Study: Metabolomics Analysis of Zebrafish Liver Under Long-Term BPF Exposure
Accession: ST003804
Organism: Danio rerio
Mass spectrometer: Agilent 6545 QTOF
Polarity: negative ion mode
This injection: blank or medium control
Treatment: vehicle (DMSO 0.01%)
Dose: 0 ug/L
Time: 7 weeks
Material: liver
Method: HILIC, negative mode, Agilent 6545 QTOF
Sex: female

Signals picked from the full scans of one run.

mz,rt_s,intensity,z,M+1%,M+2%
277.2,60,5.4e3,1,15,-
855.5,60,4.0e3,1,42,-
857.5,60,2.3e3,1,48,25
454.2,60,1.9e3,1,28,-
697.3,60,1.6e3,-,-,-
267.2,60,1.5e3,-,-,-
275.2,60,8.7e2,-,-,-
255.2,61,1.6e5,1,11,1
253.2,61,8.1e3,1,15,-
309.2,61,2.7e3,1,26,-
896.6,61,8.1e2,-,-,-
270.2,61,7.8e2,-,-,-
378.2,61,5.4e2,-,-,-
555.3,61,4.8e2,-,-,-
415.2,61,4.8e2,-,-,-
293.2,62,2.0e4,1,13,3
790.5,62,1.6e4,1,39,17
227.2,62,2.6e3,1,15,-
513.3,62,1.9e3,1,29,-
870.6,62,1.8e3,1,46,-
241.2,62,1.5e3,-,-,-
269.2,62,1.0e3,-,-,-
814.5,62,9.9e2,-,-,-
251.2,62,7.8e2,-,-,-
760.5,62,7.2e2,1,51,-
776.5,62,6.1e2,-,-,-
762.5,63,2.3e4,1,37,-
764.5,63,8.6e3,1,34,17
788.5,63,8.3e3,1,36,-
786.5,63,3.7e3,1,50,-
736.5,63,3.3e3,1,37,22
746.5,63,1.3e3,-,-,-
866.6,64,3.1e5,1,46,18
515.3,64,1.6e5,1,19,4
892.6,64,5.5e4,1,37,-
890.6,64,2.5e4,1,44,-
894.6,64,2.1e4,1,32,11
850.6,64,1.5e4,1,38,-
912.5,64,3.2e3,1,49,-
880.6,64,2.4e3,1,62,-
876.6,64,2.4e3,1,50,-
914.6,64,2.1e3,1,39,-
938.6,64,1.9e3,1,55,-
940.6,64,1.7e3,1,47,24
878.6,64,1.6e3,1,39,-
920.6,64,1.5e3,1,55,-
888.5,64,1.5e3,1,49,-
918.6,64,1.2e3,1,53,-
916.6,64,1.0e3,1,52,-
199.2,64,7.5e2,-,-,-
828.6,64,6.9e2,1,45,-
879.6,64,6.4e2,-,-,-
830.6,64,5.9e2,-,-,-
832.6,64,5.7e2,-,-,-
716.5,64,4.6e2,-,-,-
820.6,65,7.4e4,1,35,6
840.5,65,5.2e4,1,35,21
818.6,65,2.3e4,1,34,-
864.5,65,1.1e4,1,43,-
844.6,65,8.7e3,1,40,-
846.6,65,6.2e3,1,38,14
804.6,65,3.7e3,1,38,25
824.5,65,2.6e3,1,43,-
848.6,65,2.5e3,1,39,-
816.5,65,2.3e3,1,40,-
501.3,65,1.4e3,1,27,-
802.6,65,1.3e3,1,46,-
874.6,65,1.2e3,1,67,-
826.6,65,1.0e3,1,45,-
838.5,65,9.9e2,1,44,-
834.6,65,6.7e2,1,53,-
862.5,65,4.7e2,-,-,-
794.6,66,8.3e2,1,42,-
546.3,66,6.6e2,-,-,-
171.1,67,2.8e3,-,-,-
248.1,67,7.0e2,-,-,-
157.1,68,1.0e4,1,11,-
545.3,70,4.5e3,1,29,-
531.3,72,5.9e6,1,31,9
529.3,72,2.4e4,1,23,-
763.6,72,2.2e3,1,42,-
498.3,73,2.8e4,1,21,5
113.0,73,9.9e3,-,-,-
69.0,73,1.6e3,-,-,-
143.1,73,1.3e3,-,-,-
544.3,73,7.3e2,-,-,-
220.1,74,2.2e3,-,-,-
518.3,74,1.2e3,-,-,-
628.3,75,1.2e4,1,27,16
524.3,75,5.0e3,1,24,-
545.3,75,2.4e3,-,-,-
185.0,75,1.5e3,-,-,-
582.3,76,3.7e4,1,19,-
584.4,76,1.9e4,1,21,-
580.3,76,1.1e4,-,-,-
540.3,76,1.0e4,1,21,-
129.1,76,4.7e3,-,-,-
480.3,76,4.7e3,-,-,-
409.2,76,4.6e3,-,-,-
602.3,76,2.3e3,-,-,-
